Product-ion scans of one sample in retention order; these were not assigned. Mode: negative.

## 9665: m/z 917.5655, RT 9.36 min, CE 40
Mass = 78.958 140.010 152.994 196.037 214.048 255.233 267.233 268.236 452.278 453.283 464.278 464.354 465.285
Intensity = 0.27 0.11 0.03 0.15 0.03 0.90 1.00 0.03 0.78 0.04 0.90 0.02 0.04

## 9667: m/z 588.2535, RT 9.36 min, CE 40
Mass = 78.958 112.984 140.011 180.972 196.037 217.808 217.842 248.960 255.233 256.235 316.947 452.278 453.279 520.264
Intensity = 0.16 0.19 0.04 0.04 0.14 0.11 0.03 0.09 1.00 0.04 0.05 0.63 0.04 0.21

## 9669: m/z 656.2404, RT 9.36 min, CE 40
Mass = 78.958 86.902 112.985 140.010 146.028 152.995 196.037 248.959 255.233 256.236 264.023 316.945 452.278 520.262
Intensity = 0.14 0.04 0.28 0.05 0.03 0.04 0.13 0.06 1.00 0.04 0.04 0.05 0.53 0.19

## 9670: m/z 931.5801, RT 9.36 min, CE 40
Mass = 78.958 140.010 196.038 214.048 255.233 267.233 268.236 281.248 282.252 452.279 465.281 466.285 478.293 479.297
Intensity = 0.23 0.06 0.08 0.04 0.76 0.11 0.09 1.00 0.04 0.61 0.05 0.04 0.69 0.04

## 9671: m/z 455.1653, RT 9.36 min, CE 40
Mass = 78.958 80.962 140.011 152.995 196.038 197.040 198.042 227.033 227.201 228.204 255.233 256.236 257.239 258.242
Intensity = 0.26 0.04 0.04 0.23 0.07 0.03 0.05 0.04 1.00 0.04 0.20 0.62 0.38 0.36

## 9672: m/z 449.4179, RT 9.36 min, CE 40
Mass = 78.958 140.011 152.995 166.028 196.038 224.842 224.865 253.217
Intensity = 0.13 0.04 0.03 0.02 0.06 0.02 0.02 1.00

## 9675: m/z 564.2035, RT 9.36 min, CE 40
Mass = 78.958 99.925 110.975 115.920 152.995 178.884 179.892 180.899 196.895 255.234 267.233 528.183 546.193 564.207
Intensity = 1.00 0.08 0.11 0.09 0.71 0.12 0.11 0.10 0.23 0.07 0.65 0.12 0.09 0.58

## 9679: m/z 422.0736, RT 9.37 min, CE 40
Mass = 78.958 110.984 167.011 185.021 253.218 254.221
Intensity = 0.18 0.13 0.12 0.03 1.00 0.65

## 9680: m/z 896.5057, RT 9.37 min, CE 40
Mass = 78.958 110.984 140.011 152.994 167.010 196.037 253.217 254.221 255.233 255.264 256.236 421.236 452.278 896.506
Intensity = 0.28 0.04 0.06 0.03 0.07 0.09 0.67 0.03 1.00 0.05 0.03 0.39 0.89 0.12

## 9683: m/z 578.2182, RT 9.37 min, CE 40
Mass = 78.958 152.995 179.891 217.813 217.853 217.891 224.842 253.218 255.234 267.233 297.304 355.277 452.283 578.220
Intensity = 1.00 0.73 0.21 0.23 0.89 0.21 0.19 0.44 0.24 0.40 0.15 0.18 0.20 0.52

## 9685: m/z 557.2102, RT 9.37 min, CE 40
Mass = 78.958 110.984 112.985 167.011 221.836 253.186 253.217 421.236 489.220
Intensity = 0.11 0.08 0.05 0.14 0.06 0.03 1.00 0.55 0.28

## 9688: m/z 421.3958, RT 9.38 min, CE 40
Mass = 78.958 110.984 167.010 185.021 253.217 254.220
Intensity = 0.10 0.07 0.09 0.03 1.00 0.05

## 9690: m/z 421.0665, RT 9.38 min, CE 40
Mass = 78.958 110.984 167.011 185.021 253.217 254.220
Intensity = 0.10 0.07 0.10 0.03 1.00 0.02

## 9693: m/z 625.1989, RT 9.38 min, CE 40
Mass = 50.952 78.958 110.984 112.985 167.010 253.186 253.217 254.222 267.234 380.273 421.235 422.244 464.274 489.220
Intensity = 0.02 0.15 0.07 0.16 0.15 0.04 1.00 0.04 0.03 0.03 0.46 0.03 0.03 0.28

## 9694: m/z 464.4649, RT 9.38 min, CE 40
Mass = 78.958 140.011 196.037 267.233 268.236
Intensity = 0.13 0.04 0.08 1.00 0.06

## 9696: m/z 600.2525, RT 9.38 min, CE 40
Mass = 78.958 124.157 152.995 196.037 199.037 217.843 255.233 267.233 268.237 361.745 464.278 498.918 532.264 562.828
Intensity = 0.27 0.04 0.20 0.09 0.05 0.59 0.07 1.00 0.20 0.05 0.50 0.05 0.14 0.05

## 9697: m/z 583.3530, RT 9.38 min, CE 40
Mass = 78.958 146.960 152.995 174.955 217.798 217.829 217.863 218.841 218.862 218.883 242.944 267.233 310.932 583.356
Intensity = 0.31 0.19 0.25 0.46 0.10 0.40 0.11 0.13 0.18 0.10 0.17 1.00 0.11 0.33

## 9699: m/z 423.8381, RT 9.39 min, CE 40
Mass = 78.958 80.962 110.984 112.988 167.011 168.014 169.015 185.022 218.817 227.201 253.217 254.221 255.223 256.226
Intensity = 0.16 0.04 0.10 0.04 0.09 0.04 0.06 0.02 0.02 0.08 0.59 0.50 1.00 0.05

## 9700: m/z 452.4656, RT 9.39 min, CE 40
Mass = 78.958 140.011 196.037 214.048 255.233 256.236
Intensity = 0.13 0.04 0.09 0.02 1.00 0.06

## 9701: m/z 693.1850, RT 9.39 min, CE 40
Mass = 53.929 78.958 112.985 139.057 167.011 193.892 217.832 217.859 229.254 249.845 253.217 413.752 421.237 489.225
Intensity = 0.06 0.13 0.40 0.06 0.19 0.07 0.23 0.64 0.06 0.06 1.00 0.07 0.41 0.44

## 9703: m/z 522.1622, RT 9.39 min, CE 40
Mass = 78.958 96.968 112.984 140.011 152.995 171.005 193.907 255.234 256.236 257.239 267.232 421.236 454.283 522.165
Intensity = 0.58 0.05 0.03 0.03 1.00 0.04 0.04 0.09 0.07 0.06 0.11 0.38 0.11 0.11

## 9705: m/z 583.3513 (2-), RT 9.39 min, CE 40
Mass = 146.961 152.995 174.955 217.639 217.805 217.842 224.840 242.943 267.233 268.238 310.930 315.112 378.921 583.355
Intensity = 0.15 0.21 0.44 0.03 0.06 0.14 0.03 0.14 1.00 0.05 0.05 0.05 0.09 0.70

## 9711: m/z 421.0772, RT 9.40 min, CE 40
Mass = 78.958 110.984 167.011 185.021 253.217 254.220
Intensity = 0.08 0.07 0.09 0.03 1.00 0.03

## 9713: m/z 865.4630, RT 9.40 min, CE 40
Mass = 78.958 110.984 167.011 185.021 253.217 254.221 421.236 422.240 865.459
Intensity = 0.13 0.09 0.10 0.03 1.00 0.03 0.75 0.03 0.07

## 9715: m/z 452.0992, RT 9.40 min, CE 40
Mass = 78.958 140.011 196.037 255.233 256.237
Intensity = 0.13 0.04 0.09 1.00 0.02

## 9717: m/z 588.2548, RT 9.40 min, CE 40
Mass = 78.958 109.898 112.984 140.011 152.995 196.037 217.838 217.866 248.960 255.233 316.946 452.278 498.271 520.263
Intensity = 0.20 0.06 0.63 0.07 0.09 0.09 0.38 0.27 0.32 1.00 0.10 0.58 0.05 0.17

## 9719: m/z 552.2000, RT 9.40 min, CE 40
Mass = 78.958 115.919 152.995 167.011 178.883 179.892 196.894 208.929 217.943 217.976 224.862 255.234 267.233 552.204
Intensity = 1.00 0.12 0.62 0.15 0.12 0.14 0.20 0.11 0.16 0.37 0.13 0.22 0.14 0.52

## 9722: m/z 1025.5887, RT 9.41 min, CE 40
Mass = 78.958 96.968 152.995 218.845 218.866 218.885 228.805 244.739 267.233 560.299 603.345 610.594 741.005 1025.589
Intensity = 0.75 0.07 1.00 0.09 0.12 0.05 0.03 0.03 0.52 0.34 0.05 0.03 0.03 0.31

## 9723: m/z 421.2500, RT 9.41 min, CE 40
Mass = 78.958 110.984 167.011 185.022 253.217 254.220
Intensity = 0.09 0.08 0.10 0.02 1.00 0.04

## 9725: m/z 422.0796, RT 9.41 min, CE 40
Mass = 78.958 110.984 167.011 185.021 253.217 254.221
Intensity = 0.27 0.16 0.14 0.04 1.00 0.65

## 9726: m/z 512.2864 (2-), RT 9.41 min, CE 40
Mass = 78.958 109.543 140.011 152.995 218.502 218.530 255.232 267.233 268.237 512.290 604.072 631.718 757.347 925.801
Intensity = 0.19 0.04 0.05 0.38 0.23 0.17 0.07 1.00 0.05 0.46 0.04 0.05 0.10 0.05

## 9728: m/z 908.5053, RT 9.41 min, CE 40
Mass = 78.958 110.984 147.958 167.011 183.011 196.037 253.217 267.233 271.030 421.237 464.277 475.215 757.856 908.507
Intensity = 0.27 0.06 0.03 0.04 0.03 0.08 0.49 1.00 0.03 0.34 0.71 0.03 0.03 0.09

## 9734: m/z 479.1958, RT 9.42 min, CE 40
Mass = 78.958 110.984 167.010 253.217 267.233 268.236 281.248 282.252 283.254 421.235 479.199
Intensity = 0.13 0.02 0.02 0.31 0.07 0.08 0.72 1.00 0.02 0.11 0.10

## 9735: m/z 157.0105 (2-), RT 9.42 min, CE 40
Mass = 67.529 73.250 75.907 89.023 142.026 157.011 199.046 218.820 218.843 218.864 218.885 224.479
Intensity = 0.04 0.04 0.03 1.00 0.05 0.07 0.04 0.04 0.13 0.13 0.07 0.05

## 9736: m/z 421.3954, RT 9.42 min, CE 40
Mass = 78.958 110.984 167.010 185.021 253.217 254.220
Intensity = 0.11 0.08 0.10 0.02 1.00 0.04

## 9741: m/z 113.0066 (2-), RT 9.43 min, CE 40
Mass = 51.313 68.994 84.990 97.930 211.981 213.385 218.571 218.594 218.618
Intensity = 0.06 1.00 0.26 0.34 0.07 0.06 0.11 0.41 0.21

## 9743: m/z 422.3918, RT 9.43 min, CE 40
Mass = 78.958 110.984 167.010 168.014 185.021 253.217 254.221 255.223
Intensity = 0.11 0.08 0.10 0.03 0.02 0.27 1.00 0.04

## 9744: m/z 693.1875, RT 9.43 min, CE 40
Mass = 78.958 110.984 112.984 167.010 170.923 218.045 218.073 253.217 321.203 421.238 436.656 489.223 500.166
Intensity = 0.13 0.07 0.32 0.14 0.04 0.27 0.16 1.00 0.04 0.29 0.04 0.33 0.04

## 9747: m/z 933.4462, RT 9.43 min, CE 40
Mass = 78.958 110.984 167.010 218.843 218.863 218.883 244.786 253.186 253.217 421.235 422.243 489.222 836.848 865.474
Intensity = 0.15 0.11 0.13 0.06 0.09 0.06 0.03 0.03 1.00 0.57 0.03 0.16 0.03 0.07

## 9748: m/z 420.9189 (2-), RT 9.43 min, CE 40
Mass = 78.958 110.984 167.010 185.021 253.217
Intensity = 0.08 0.07 0.09 0.03 1.00

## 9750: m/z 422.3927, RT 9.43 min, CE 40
Mass = 78.958 110.984 167.011 168.014 185.021 253.217 254.221 255.223
Intensity = 0.12 0.09 0.10 0.03 0.03 0.28 1.00 0.04

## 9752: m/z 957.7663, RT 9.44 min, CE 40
Mass = 78.958 102.113 110.984 167.009 253.217 421.236 422.239 572.293
Intensity = 0.22 0.07 0.14 0.12 1.00 0.83 0.10 0.09

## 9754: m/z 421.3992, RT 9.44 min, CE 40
Mass = 78.958 110.984 167.010 185.021 253.217 254.220
Intensity = 0.09 0.08 0.10 0.03 1.00 0.09

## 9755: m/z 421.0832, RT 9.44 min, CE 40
Mass = 78.958 110.984 167.010 185.021 253.217
Intensity = 0.11 0.08 0.11 0.03 1.00

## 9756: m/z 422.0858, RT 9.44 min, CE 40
Mass = 78.958 110.984 167.011 185.021 253.217 254.221
Intensity = 0.16 0.10 0.13 0.04 1.00 0.44

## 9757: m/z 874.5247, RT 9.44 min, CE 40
Mass = 75.086 78.958 196.039 218.838 218.859 218.879 253.217 255.233 421.236 452.278
Intensity = 0.06 0.21 0.11 0.24 0.25 0.14 0.50 1.00 0.34 0.73

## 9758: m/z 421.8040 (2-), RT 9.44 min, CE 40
Mass = 78.958 110.984 167.010 185.021 253.217 254.220
Intensity = 0.09 0.07 0.11 0.03 1.00 0.12

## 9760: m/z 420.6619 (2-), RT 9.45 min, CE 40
Mass = 78.958 110.984 167.011 218.127 253.217
Intensity = 0.06 0.07 0.10 0.04 1.00

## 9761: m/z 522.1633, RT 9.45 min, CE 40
Mass = 78.958 112.984 115.919 152.995 178.884 179.890 193.907 194.913 196.894 218.148 267.232 410.166 421.235 522.167
Intensity = 0.72 0.12 0.07 1.00 0.05 0.05 0.07 0.05 0.06 0.43 0.25 0.05 0.30 0.25

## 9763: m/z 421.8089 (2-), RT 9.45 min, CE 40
Mass = 78.958 110.984 167.010 185.021 253.217 254.220
Intensity = 0.07 0.06 0.11 0.03 1.00 0.09

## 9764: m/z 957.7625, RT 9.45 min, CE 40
Mass = 78.958 110.984 130.884 157.126 167.010 183.993 224.868 253.217 300.114 421.235 915.188 924.920
Intensity = 0.18 0.12 0.06 0.07 0.13 0.07 0.08 1.00 0.07 0.76 0.08 0.08

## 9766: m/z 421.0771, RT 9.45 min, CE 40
Mass = 78.958 110.984 167.010 185.021 218.877 253.217 254.221
Intensity = 0.10 0.07 0.10 0.02 0.02 1.00 0.02

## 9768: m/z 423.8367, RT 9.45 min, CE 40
Mass = 78.958 80.962 110.984 112.988 167.011 168.014 169.015 218.845 227.201 253.217 254.220 255.223 256.226
Intensity = 0.17 0.03 0.11 0.03 0.09 0.05 0.06 0.02 0.08 0.56 0.51 1.00 0.05

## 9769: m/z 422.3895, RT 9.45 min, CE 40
Mass = 78.958 110.984 167.010 168.014 185.021 253.217 254.221 255.223
Intensity = 0.11 0.09 0.10 0.03 0.03 0.28 1.00 0.03

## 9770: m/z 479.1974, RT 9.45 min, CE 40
Mass = 78.958 140.010 196.037 214.047 253.217 267.233 268.238 281.248 282.252 421.236 479.194
Intensity = 0.11 0.03 0.02 0.03 0.20 0.02 0.04 0.44 1.00 0.07 0.04

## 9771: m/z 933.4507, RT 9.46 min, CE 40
Mass = 78.958 110.984 113.106 167.011 190.935 224.845 253.217 254.220 421.236 422.241 451.194 489.225 626.423 865.466
Intensity = 0.15 0.07 0.03 0.14 0.03 0.04 1.00 0.04 0.57 0.04 0.03 0.11 0.04 0.08

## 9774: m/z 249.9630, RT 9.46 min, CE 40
Mass = 79.956 86.874 112.985 113.988 218.825 218.846 218.867 218.888 221.259
Intensity = 0.84 0.15 0.89 1.00 0.29 0.54 0.52 0.18 0.32

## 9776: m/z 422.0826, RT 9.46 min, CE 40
Mass = 78.958 110.984 167.010 185.021 253.217 254.220
Intensity = 0.06 0.05 0.13 0.03 1.00 0.42

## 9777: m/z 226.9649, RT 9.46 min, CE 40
Mass = 86.993 102.987 114.987 130.982 142.992 158.977 162.998 219.944
Intensity = 0.07 0.18 0.14 0.82 0.08 1.00 0.05 0.29

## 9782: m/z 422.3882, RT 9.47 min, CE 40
Mass = 78.958 110.984 167.010 168.014 185.021 253.217 254.221 255.224
Intensity = 0.12 0.09 0.10 0.02 0.02 0.27 1.00 0.03

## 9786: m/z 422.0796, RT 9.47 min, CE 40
Mass = 78.958 110.984 167.010 185.021 253.218 254.221
Intensity = 0.10 0.09 0.13 0.03 1.00 0.39

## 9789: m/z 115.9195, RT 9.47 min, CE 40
Mass = 99.925 100.925 115.920
Intensity = 0.33 0.01 1.00

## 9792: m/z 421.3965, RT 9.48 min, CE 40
Mass = 78.958 110.984 167.011 168.014 185.022 217.930 253.217 254.221 255.223
Intensity = 0.13 0.09 0.09 0.02 0.03 0.03 0.28 1.00 0.04

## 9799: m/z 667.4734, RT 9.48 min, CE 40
Mass = 100.932 115.920 130.943 227.200 267.234 436.706
Intensity = 0.14 1.00 0.43 0.11 0.26 0.10

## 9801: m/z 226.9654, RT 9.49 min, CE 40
Mass = 70.997 75.086 86.993 92.994 102.987 114.987 130.982 142.992 158.978 162.997
Intensity = 0.08 0.05 0.10 0.05 0.20 0.18 0.98 0.08 1.00 0.07

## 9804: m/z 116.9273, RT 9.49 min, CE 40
Mass = 99.925 100.925 116.928
Intensity = 0.20 0.04 1.00

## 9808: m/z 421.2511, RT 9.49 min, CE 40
Mass = 78.958 110.984 167.010 185.021 218.848 253.217 254.220
Intensity = 0.12 0.08 0.11 0.02 0.02 1.00 0.04

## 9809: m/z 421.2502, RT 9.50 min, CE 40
Mass = 78.958 110.984 167.010 185.021 253.217 254.220
Intensity = 0.11 0.08 0.09 0.03 1.00 0.03

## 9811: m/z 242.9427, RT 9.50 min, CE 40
Mass = 118.965 146.960 160.975 174.955
Intensity = 0.17 0.79 0.03 1.00

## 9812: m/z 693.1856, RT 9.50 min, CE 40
Mass = 68.098 78.958 110.984 112.985 167.010 218.116 218.142 253.217 421.236 489.223 510.967 538.152
Intensity = 0.05 0.13 0.10 0.36 0.20 0.31 0.32 1.00 0.31 0.50 0.06 0.06

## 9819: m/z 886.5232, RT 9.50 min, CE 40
Mass = 78.958 144.823 218.859 218.885 253.217 267.233 281.248 409.756 421.237 464.278 464.343 538.529 589.100 745.270
Intensity = 0.20 0.05 0.13 0.37 0.46 1.00 0.07 0.06 0.31 0.95 0.07 0.07 0.06 0.06

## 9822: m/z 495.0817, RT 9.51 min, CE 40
Mass = 78.958 152.995 227.032 267.233
Intensity = 0.05 0.11 0.02 1.00

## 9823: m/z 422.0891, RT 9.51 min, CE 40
Mass = 78.958 110.984 167.010 185.021 218.843 253.217 254.221
Intensity = 0.28 0.17 0.17 0.04 0.03 1.00 0.94

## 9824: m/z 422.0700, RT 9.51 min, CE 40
Mass = 78.958 110.984 167.011 185.021 253.217 254.221
Intensity = 0.13 0.09 0.14 0.04 1.00 0.67

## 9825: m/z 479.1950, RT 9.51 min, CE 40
Mass = 78.958 140.011 196.037 197.041 214.048 253.217 281.248 282.252
Intensity = 0.20 0.06 0.08 0.02 0.02 0.04 0.47 1.00

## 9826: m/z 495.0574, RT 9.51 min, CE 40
Mass = 78.958 152.995 227.032 267.234
Intensity = 0.05 0.11 0.03 1.00

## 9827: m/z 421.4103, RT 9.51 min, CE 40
Mass = 78.958 110.984 167.010 185.021 253.217 254.220
Intensity = 0.09 0.07 0.10 0.03 1.00 0.06

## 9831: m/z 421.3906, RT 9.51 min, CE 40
Mass = 78.958 110.984 167.010 185.021 253.217 254.220
Intensity = 0.10 0.08 0.10 0.02 1.00 0.06

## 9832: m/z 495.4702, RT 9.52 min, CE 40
Mass = 78.958 152.995 227.032 267.233 268.236
Intensity = 0.05 0.11 0.02 1.00 0.04

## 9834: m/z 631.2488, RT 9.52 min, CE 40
Mass = 65.057 73.968 78.958 152.994 174.926 206.066 222.053 267.233 350.269 452.798 495.273 609.249 616.972 623.292
Intensity = 0.05 0.05 0.08 0.21 0.06 0.05 0.05 1.00 0.06 0.08 0.58 0.06 0.07 0.06

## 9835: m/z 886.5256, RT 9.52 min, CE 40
Mass = 72.956 78.958 135.820 154.939 253.216 267.233 281.249 421.236 464.279 530.402 654.331
Intensity = 0.07 0.19 0.07 0.06 0.37 1.00 0.10 0.35 0.81 0.07 0.08

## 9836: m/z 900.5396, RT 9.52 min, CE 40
Mass = 78.958 110.984 126.118 138.092 167.011 196.038 253.217 281.248 282.250 421.236 478.293 490.392 529.311 615.521
Intensity = 0.22 0.05 0.04 0.06 0.05 0.09 0.54 1.00 0.06 0.30 0.91 0.05 0.05 0.05

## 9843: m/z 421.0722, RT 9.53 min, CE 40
Mass = 78.958 110.984 167.011 185.021 218.990 253.217 254.220
Intensity = 0.11 0.08 0.10 0.03 0.02 1.00 0.03

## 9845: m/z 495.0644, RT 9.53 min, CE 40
Mass = 78.958 152.995 227.032 267.233
Intensity = 0.06 0.12 0.02 1.00

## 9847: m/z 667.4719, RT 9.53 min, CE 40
Mass = 81.096 100.933 102.068 115.919 130.943 219.940 267.233 404.284
Intensity = 0.07 0.19 0.07 1.00 0.46 0.42 0.10 0.07

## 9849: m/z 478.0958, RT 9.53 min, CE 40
Mass = 78.958 140.011 196.037 214.048 281.249 282.252
Intensity = 0.14 0.04 0.08 0.02 1.00 0.02

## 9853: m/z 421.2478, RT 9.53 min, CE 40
Mass = 78.958 110.984 167.010 185.021 218.964 253.217 254.221
Intensity = 0.10 0.08 0.10 0.02 0.02 1.00 0.04

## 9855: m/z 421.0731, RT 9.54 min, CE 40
Mass = 78.958 110.984 167.010 185.021 253.217 254.221
Intensity = 0.09 0.07 0.09 0.02 1.00 0.03

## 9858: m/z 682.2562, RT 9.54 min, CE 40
Mass = 54.924 60.002 78.958 112.984 140.010 196.037 218.811 218.837 281.248 478.293 546.283
Intensity = 0.05 0.05 0.20 0.18 0.10 0.15 0.12 0.41 1.00 0.61 0.24

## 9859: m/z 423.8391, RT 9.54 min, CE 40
Mass = 78.958 80.962 110.984 112.988 167.010 168.014 169.015 185.021 218.866 227.201 253.217 254.220 255.223 256.227
Intensity = 0.20 0.04 0.10 0.03 0.10 0.04 0.06 0.02 0.04 0.19 0.57 0.47 1.00 0.05

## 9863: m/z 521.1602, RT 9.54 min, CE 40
Mass = 78.958 112.984 179.892 180.972 193.907 196.894 218.119 218.154 218.182 218.241 218.270 248.960 316.947 521.161
Intensity = 0.11 1.00 0.03 0.11 0.05 0.03 0.14 0.05 0.03 0.04 0.06 0.39 0.14 0.14

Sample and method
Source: Edwardsiella tarda
Acquired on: Agilent 6470A
Strain: ATCC 15947
Medium: M9 minimal medium
Time: 5 h
Material: Bacterial cells
Treatment: exogenous L-arginine
Sample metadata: sample source: Wild-type
Title: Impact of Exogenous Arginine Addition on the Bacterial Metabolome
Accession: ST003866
